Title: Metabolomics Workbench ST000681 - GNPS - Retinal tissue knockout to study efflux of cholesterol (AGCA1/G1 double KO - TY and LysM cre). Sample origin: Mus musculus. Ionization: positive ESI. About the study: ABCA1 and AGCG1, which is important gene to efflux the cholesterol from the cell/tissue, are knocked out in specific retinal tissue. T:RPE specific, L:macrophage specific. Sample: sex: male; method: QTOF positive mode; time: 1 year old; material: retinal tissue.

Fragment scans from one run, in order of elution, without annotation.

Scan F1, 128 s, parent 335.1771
strong (>30%): 329.248
medium (5-30%): 311.249 335.175
weak (<5%): 329.154 329.195

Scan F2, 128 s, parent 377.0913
strong (>30%): 329.248 377.091
medium (5-30%): 335.125 195.124 321.031 147.022 335.180 329.160 165.030 311.253 329.193
weak (<5%): 133.086 292.988 329.004 274.978 279.104 241.066

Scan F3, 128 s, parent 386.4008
strong (>30%): 386.399
medium (5-30%): 329.247 377.090 321.028
weak (<5%): 377.317 195.121 335.131 147.022 274.979 311.250 292.988 134.120 335.253 335.178 119.085 165.034 329.196 298.341

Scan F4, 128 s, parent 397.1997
strong (>30%): 386.398
medium (5-30%): 119.086 397.202 377.094 329.247

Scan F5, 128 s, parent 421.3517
strong (>30%): 386.400
medium (5-30%): 397.202 377.091 329.244 404.286
weak (<5%): 239.148 312.242 294.231 263.130

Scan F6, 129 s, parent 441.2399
strong (>30%): 425.266
medium (5-30%): 441.240 386.400

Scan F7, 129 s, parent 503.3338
strong (>30%): 443.334 482.405 283.173
medium (5-30%): 465.379 425.267 503.329 177.111

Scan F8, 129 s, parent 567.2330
strong (>30%): 443.334 482.404 283.174
medium (5-30%): 465.379 59.063 425.269 503.343 503.321 441.245 503.383
weak (<5%): 177.113

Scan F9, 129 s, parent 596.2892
strong (>30%): 443.333 482.404 567.232
medium (5-30%): 503.340 283.175 465.377 425.264 441.240
weak (<5%): 88.113

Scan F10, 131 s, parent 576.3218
strong (>30%): 531.275
medium (5-30%): 576.328 119.086 397.201 133.066 411.181 263.129
weak (<5%): 88.114

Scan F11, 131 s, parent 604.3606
strong (>30%): 531.273 576.326
medium (5-30%): 604.356 397.205 411.187
weak (<5%): 74.099 263.126

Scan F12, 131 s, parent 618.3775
strong (>30%): 618.379 531.274 88.114
medium (5-30%): 576.322 604.364
weak (<5%): 397.202 411.187
